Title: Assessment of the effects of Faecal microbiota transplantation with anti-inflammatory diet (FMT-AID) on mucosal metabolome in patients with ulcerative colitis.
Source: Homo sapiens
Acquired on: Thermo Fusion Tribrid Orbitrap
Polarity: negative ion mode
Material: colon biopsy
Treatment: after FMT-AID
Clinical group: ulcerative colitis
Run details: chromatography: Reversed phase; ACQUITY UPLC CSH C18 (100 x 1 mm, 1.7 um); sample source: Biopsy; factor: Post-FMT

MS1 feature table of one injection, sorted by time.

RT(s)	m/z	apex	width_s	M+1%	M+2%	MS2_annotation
45	236.042	7.6e5	7	-	-
45	288.035	7.1e5	7	-	-
45	264.043	7.1e5	7	-	-
45	247.029	6.8e5	10	-	-
45	318.066	6.4e5	7	-	-
45	249.058	6.2e5	7	-	-
45	149.024	6.1e5	7	-	-
45	280.049	5.3e5	7	-	-
45	287.039	5.2e5	7	-	-
45	303.056	5.0e5	7	-	-
45	319.062	4.8e5	7	-	-
45	192.034	4.8e5	10	-	-
45	215.042	4.7e5	7	-	-
45	350.053	4.5e5	7	-	-
45	193.031	4.5e5	7	-	-
45	330.049	4.2e5	7	-	-
45	148.028	3.8e5	7	-	-
45	349.056	3.8e5	7	-	-
45	362.073	3.4e5	7	-	-
45	279.053	3.2e5	7	-	-
45	103.024	3.2e5	7	-	-
45	189.019	3.2e5	10	-	-
45	276.054	2.9e5	7	-	-
45	171.046	2.7e5	7	-	-
45	296.009	2.6e5	7	-	-
45	201.023	2.6e5	8	-	-
45	233.043	2.6e5	7	-	-
45	363.070	2.5e5	7	-	-
45	351.049	2.5e5	7	-	-
46	132.030	3.2e7	10	5	1
46	205.014	1.1e7	10	2	2
46	204.018	7.8e6	10	2	3
46	130.062	2.4e6	7	-	-
46	159.009	1.5e6	12	-	-
46	204.054	1.3e6	5	-	-
46	158.012	1.1e6	10	-	-
46	203.067	8.3e5	8	-	-
46	445.054	6.9e5	8	-	-	Cdp-ethanolamine, C11H20N4O11P2 [M-H]-
46	488.163	5.6e5	7	-	-
46	248.062	5.5e5	8	-	-
46	367.136	4.0e5	7	-	-
46	299.098	3.7e5	8	-	-
46	341.110	2.9e5	8	-	-
46	466.125	2.7e5	7	-	-
46	157.016	2.5e5	10	-	-
46	533.107	2.5e5	7	-	-
48	549.168	1.5e6	5	-	-
48	195.051	1.0e6	8	-	-
48	387.115	9.4e5	8	12	-
48	275.073	9.1e5	7	-	-
48	274.077	9.0e5	5	-	-
48	237.039	7.8e5	8	-	-
48	260.089	5.6e5	10	-	-
48	266.088	5.3e5	7	-	-
48	220.083	4.7e5	7	-	-
48	209.067	4.3e5	5	-	-
48	119.035	3.8e5	8	-	-
48	249.040	3.1e5	7	-	-
48	233.078	2.8e5	8	-	-
48	447.064	2.8e5	5	-	-
50	425.082	5.3e6	7	14	8
50	135.030	2.6e6	10	5	-
50	181.072	2.1e6	7	-	-
50	274.105	9.7e5	9	-	-	C10H16N3O6-
50	165.040	8.7e5	10	-	-
50	244.023	7.3e5	7	-	-	C5H11NO8P-
50	318.060	6.6e5	7	-	-
50	229.990	5.4e5	5	-	-
50	160.935	5.0e5	14	-	-
50	601.140	4.8e5	5	-	-
50	140.977	4.4e5	9	-	-
50	237.989	4.4e5	12	-	-
50	277.033	4.3e5	7	-	-
50	439.087	4.2e5	7	-	-
50	164.957	4.2e5	7	-	-
50	221.984	4.0e5	9	-	-
50	193.036	3.7e5	9	-	-
50	280.036	3.3e5	7	-	-
50	322.045	3.1e5	9	-	-
50	166.973	3.1e5	8	-	-
50	266.005	2.8e5	7	-	-
52	171.043	1.5e6	7	-	-
52	215.033	1.2e6	9	-	-
52	132.013	1.2e6	9	-	-
52	256.060	8.8e5	7	-	-
52	140.994	7.9e5	7	-	-
52	523.059	7.1e5	7	15	-
52	173.040	4.8e5	7	-	-
52	105.019	3.7e5	11	-	-
52	217.030	3.7e5	7	-	-
52	258.057	2.8e5	5	-	-
52	377.086	2.8e5	7	-	-
52	539.140	2.7e5	7	-	-
53	96.969	1.1e7	9	-	-
53	267.073	8.2e5	14	8	-
53	142.975	6.1e5	27	-	-
53	260.026	4.6e5	42	-	-
53	241.012	4.0e5	12	-	-
53	261.020	2.9e5	7	-	-
53	132.868	2.6e5	5	-	-
55	147.030	2.0e6	28	6	-	C5H7O5-
55	164.836	2.9e5	12	-	-
55	198.918	2.8e5	37	-	-
57	199.805	1.8e7	14	-	-
57	226.997	4.6e6	11	6	32
57	191.020	3.1e6	27	7	1	C6H7O7-
57	209.030	1.6e6	27	6	-	C6H9O8-
57	129.019	1.2e6	28	5	-	C5H5O4-
57	216.929	9.4e5	35	-	-
57	344.076	5.9e5	12	16	31
57	401.058	4.0e5	12	14	-
59	308.099	6.8e6	20	12	1
59	132.947	3.0e6	14	-	-
59	288.997	1.3e6	21	5	-	C6H10O11P-
59	270.987	9.3e5	11	6	-	C6H8O10P-
59	173.009	4.0e5	16	-	-
59	142.999	2.5e5	16	-	-
60	133.014	1.1e7	5	-	-
60	175.025	3.0e6	9	6	-	C6H7O6-
60	406.076	2.7e6	20	11	2
60	314.906	8.5e5	32	-	-
60	333.060	6.0e5	32	-	-	C9H18O11P-
60	504.054	4.5e5	18	13	-
60	253.050	4.0e5	25	-	-
60	176.837	3.1e5	21	-	-
62	194.947	8.8e6	14	-	-
62	155.866	1.6e6	12	-	-
62	115.004	1.5e6	7	-	-
62	307.008	1.2e6	25	6	3	C6H12O12P-
62	275.089	1.0e6	11	11	-	C10H15N2O7-
62	172.843	1.0e6	21	-	-
62	174.840	1.0e6	21	-	-
62	454.977	6.3e5	21	7	-
62	373.066	3.7e5	11	10	-
62	243.063	2.6e5	11	-	-
64	78.959	2.0e6	37	-	-
64	259.809	4.4e5	39	-	-
64	194.938	3.1e5	32	-	-
64	296.979	2.5e5	32	-	-
66	133.014	2.1e7	7	5	1
66	96.970	1.2e7	20	-	-	H2O4P-
66	292.924	2.9e6	21	-	-
66	132.947	2.8e6	11	-	-
66	153.869	2.5e6	7	-	-
66	230.991	7.8e5	12	3	-	C4H8O9P-
66	412.883	6.7e5	20	-	-
66	252.974	4.2e5	16	-	-
66	390.901	2.8e5	18	-	-
66	257.880	2.6e5	14	-	-
66	351.038	2.5e5	11	-	-
68	194.947	9.1e6	16	-	-
68	176.936	5.1e6	30	-	-
68	357.000	3.3e6	30	6	2	C6H15O13P2-
68	155.866	1.7e6	12	-	-
68	257.812	4.7e5	39	-	-
68	274.026	4.1e5	9	-	-
68	326.990	4.1e5	28	-	-
68	393.045	3.8e5	16	10	11
68	289.034	3.5e5	42	9	-
68	154.869	2.9e5	30	-	-
69	133.014	2.2e7	16	5	1
69	259.023	6.8e6	42	-	-
69	111.020	3.3e6	11	4	-
69	132.947	3.3e6	21	-	-
69	153.869	2.6e6	33	-	-
69	196.895	1.6e6	30	-	-
69	134.943	1.1e6	35	-	-
69	266.968	5.6e5	30	-	-	C3H9O10P2-
69	398.027	4.6e5	30	-	-
69	518.000	3.3e5	12	11	-
69	331.948	2.8e5	11	-	-
71	322.045	3.3e6	12	9	1
71	89.024	2.4e6	5	-	-
71	420.022	2.4e6	11	8	2	C9H16N3O12P2-
71	148.044	2.6e5	9	-	-
73	134.895	6.4e6	9	-	-
73	229.012	9.9e5	44	4	-
75	201.802	3.5e6	12	-	-
75	231.032	2.6e6	7	7	-
75	168.991	5.9e5	44	-	-
75	230.036	5.8e5	7	-	-
75	245.044	4.1e5	46	7	-	C6H14O8P-
75	287.959	3.6e5	7	-	-
76	89.024	3.4e7	5	3	1
76	187.042	5.2e6	7	6	-
76	80.975	1.7e6	49	-	-
76	187.002	1.5e6	11	3	-	C3H8O7P-
76	186.046	1.3e6	7	-	-
76	199.001	6.8e5	46	4	-
76	213.889	6.5e5	14	-	-
76	115.021	6.2e5	9	-	-
76	125.001	5.0e5	11	-	-
76	215.887	4.3e5	14	-	-
76	178.952	3.9e5	34	-	-
76	404.054	3.1e5	11	11	-
78	89.024	3.2e7	7	3	1
78	96.970	1.0e7	14	-	-	H2O4P-
78	134.895	7.1e6	11	-	-
78	306.077	1.2e6	12	9	-
78	135.895	8.3e5	25	6	30
80	116.929	2.4e6	21	-	-
80	136.892	2.4e6	25	-	-
80	132.900	3.6e5	21	-	-
80	221.835	3.2e5	37	-	-
82	89.024	2.7e7	9	-	-
82	155.866	1.5e6	10	-	-
82	157.863	2.9e5	35	-	-
83	134.895	6.2e6	7	-	-
83	264.999	3.6e5	10	-	-
83	82.972	3.1e5	53	-	-
83	197.803	3.0e5	35	-	-
85	167.021	3.7e6	12	5	-	Uric acid, C5H4N4O3 [M-H]-
85	183.016	7.0e5	14	6	-	C5H3N4O4-
85	156.925	3.0e5	30	-	-
87	197.808	4.3e7	25	-	-
87	199.805	2.1e7	25	-	-
87	201.802	4.5e6	12	-	-
87	154.928	9.0e5	46	-	-
87	87.009	3.6e5	260	-	-
89	300.050	1.1e6	46	9	-
89	197.023	3.8e5	40	-	-
89	197.803	3.3e5	23	-	-
90	136.028	2.6e5	12	-	-
92	135.031	2.2e7	10	5	-	C5H3N4O-
92	171.008	3.0e6	10	5	32
92	174.041	5.9e5	23	7	-
94	197.808	4.1e7	7	-	-
94	116.929	3.9e6	19	-	-
94	199.038	1.6e6	40	3	2	C5H12O6P-
94	346.057	2.7e5	33	11	-	C10H13N5O7P-
96	135.031	2.1e7	11	6	-	C5H3N4O-
96	197.803	3.1e5	23	-	-
97	134.895	2.4e6	14	-	-
97	160.842	9.5e5	38	-	-
97	92.928	6.9e5	24	-	-
97	162.842	5.7e5	24	-	-
97	195.807	2.6e5	24	-	-
99	197.808	4.7e7	9	-	-
99	195.812	3.9e7	58	-	-
99	199.805	2.3e7	21	-	-
99	201.802	5.1e6	19	2	7
99	193.816	2.3e6	58	-	-
99	128.035	1.6e6	5	-	-
99	198.808	9.9e5	56	4	47
99	162.839	8.9e5	38	-	-
99	196.812	7.9e5	58	11	-
99	164.840	4.8e5	19	-	-
99	94.925	4.5e5	26	-	-
99	288.121	2.8e5	12	12	-
101	89.024	5.1e6	34	-	-
101	241.758	3.2e5	25	-	-
101	197.804	3.0e5	14	-	-
103	195.808	2.5e5	21	-	-
104	297.734	2.4e5	14	13	51
106	413.651	8.7e5	10	3	58
106	411.654	7.7e5	10	4	-
106	409.657	3.4e5	10	-	-
106	441.682	3.4e5	10	-	-
106	439.686	3.3e5	10	-	-
108	91.004	1.8e6	56	-	-
110	128.035	8.2e6	12	5	1
110	185.994	5.5e5	16	5	30
110	151.026	2.9e5	5	-	-
111	205.840	3.1e6	12	1	94
111	221.852	1.1e6	9	24	93
111	209.834	8.9e5	12	-	-
111	218.818	4.3e5	9	-	-
111	220.815	4.2e5	9	-	-
111	225.846	3.0e5	9	-	-
111	220.856	2.4e5	9	-	-
113	215.869	7.5e5	25	-	-
113	217.866	5.3e5	19	-	-
113	225.898	3.9e5	14	-	-
113	185.875	3.3e5	7	15	45
113	125.873	3.1e5	18	-	-
115	255.823	1.5e6	7	-	-
115	257.820	1.4e6	7	-	-
115	288.878	1.1e6	7	4	91
115	259.817	5.2e5	7	-	-
115	208.985	4.5e5	9	-	-
115	292.872	3.2e5	7	-	-
117	151.026	2.3e7	11	6	-
118	151.026	2.4e7	14	6	-
118	116.928	4.6e6	141	-	-
118	214.022	5.7e5	11	5	-
118	117.929	5.1e5	167	7	-
118	152.023	3.1e5	11	-	-
118	250.952	3.0e5	11	-	-
120	219.014	3.3e5	14	6	-
122	279.040	6.6e6	18	10	32
122	180.067	1.2e6	14	-	-
122	372.106	1.0e6	11	14	-
122	395.097	1.0e6	9	14	-
122	248.054	4.5e5	16	9	-	C10H11NNaO5-
122	383.124	3.0e5	11	17	-	Tyrosine, C9H11NO3 [2M+Na-2H]-
124	117.019	9.1e5	11	4	-
124	361.090	3.1e5	9	13	-
124	424.138	2.9e5	11	18	-
126	306.059	1.2e7	20	10	2
126	341.040	7.6e5	16	9	2
126	360.999	7.5e5	18	7	2
126	341.031	7.3e5	16	8	4
127	243.063	1.7e7	16	10	1
127	289.069	1.3e7	16	11	1
127	333.095	4.0e5	16	13	-	C12H17N2O9-
129	311.050	1.0e6	16	10	2
129	387.986	4.2e5	16	9	-
129	144.923	3.9e5	134	-	-
129	359.074	2.5e5	14	12	-
131	302.046	5.2e5	18	11	5
133	89.024	3.4e6	9	-	-
138	130.051	9.5e5	7	-	-
140	89.024	3.8e6	16	-	-
140	406.106	3.9e5	14	13	-	C16H19F3N3O4S-
140	275.011	3.4e5	18	7	-
140	130.087	3.0e5	16	6	-
140	321.016	2.5e5	16	9	-
142	91.004	2.0e6	28	-	-
143	146.966	1.1e6	17	-	-
143	189.041	3.1e5	17	6	-	C7H9O6-
147	160.936	6.3e5	87	-	-
148	115.004	8.5e5	40	4	-
150	89.024	3.3e6	10	-	-
152	115.921	1.2e6	42	-	-
152	197.808	2.6e5	21	-	-
157	89.024	3.1e6	7	-	-
161	350.110	9.6e5	82	14	-	C13H20NO10-
169	89.024	3.0e6	12	-	-
175	103.040	2.9e5	16	4	-
176	89.024	2.6e6	7	-	-
176	633.128	2.7e5	40	21	7
180	611.146	1.7e6	42	24	7
185	89.024	2.7e6	37	-	-
185	91.004	1.8e6	19	-	-
195	96.960	1.2e6	113	-	-
199	91.004	1.9e6	12	-	-
208	207.931	8.2e5	97	-	-
208	338.989	7.6e5	201	-	-	C6H13O12P2-
209	235.926	1.5e6	106	-	-
216	190.928	2.9e5	118	-	-
218	89.024	2.2e6	12	-	-
220	145.931	3.7e5	125	-	-
220	239.903	3.5e5	101	-	-
222	91.004	1.9e6	31	-	-
223	312.096	2.7e5	10	11	-
225	346.057	6.6e5	35	10	-	3'-AMP, C10H14N5O7P [M-H]-
225	186.904	2.5e5	59	-	-
227	112.986	1.2e6	10	-	-	C2F3O2-
227	115.921	1.2e6	12	-	-
232	112.986	1.4e6	69	2	1	C2F3O2-
237	451.122	6.4e5	9	15	-	C16H23N2O13-
239	267.074	2.5e7	9	12	1
239	335.062	1.7e6	10	12	1
239	91.004	1.6e6	7	-	-
239	535.155	1.4e6	7	20	-	C20H23N8O10-
239	303.051	8.9e5	9	9	32
239	330.070	8.8e5	9	9	-	C10H12N5O8-
239	411.997	3.9e5	10	14	-
239	557.137	3.3e5	7	-	-	C20H22N8NaO10-
239	326.057	2.5e5	7	-	-
240	282.085	4.1e6	7	11	1
240	350.072	3.7e5	7	10	-
240	550.166	3.6e5	7	-	-
242	116.928	2.7e6	9	-	-
242	87.045	2.6e5	9	-	-
242	399.116	2.5e5	7	-	-
244	131.035	5.0e6	7	5	-
244	320.063	2.1e6	26	12	1	C11H14NO10-
244	302.052	8.3e5	24	9	-	C11H12NO9-
244	342.045	4.3e5	26	10	-	C11H13NNaO10-
244	199.022	3.7e5	7	-	-
244	323.028	2.9e5	90	-	-
246	91.003	1.9e6	21	-	-
246	257.819	3.0e5	7	-	-
246	102.957	2.7e5	9	-	-
246	255.822	2.6e5	7	-	-
247	124.007	4.8e5	5	-	-
247	146.045	2.9e5	7	-	-
247	225.061	2.4e5	7	-	-
251	89.024	2.1e6	61	-	-
251	429.126	9.8e5	5	17	-
260	365.135	4.1e5	9	17	-
261	548.103	2.6e5	7	-	-
265	164.071	2.6e6	9	10	-	C9H11NO2 [M-H]-
265	91.003	1.5e6	9	-	-
265	232.059	9.0e5	9	11	-
265	474.072	3.5e5	9	20	-
268	283.068	1.7e6	9	10	-
275	115.920	8.6e5	10	-	-
275	587.125	7.6e5	7	19	-
275	571.130	4.0e5	5	21	-
277	362.050	8.0e5	81	9	-
279	91.003	1.8e6	10	-	-
303	218.103	2.3e6	7	10	-
303	286.090	2.5e5	7	-	-
308	344.040	3.1e5	62	11	-
313	415.231	2.6e5	9	16	-	C17H31N6O6-
317	91.003	1.8e6	52	-	-
318	89.024	1.3e6	29	-	-
320	115.920	1.5e6	49	-	-
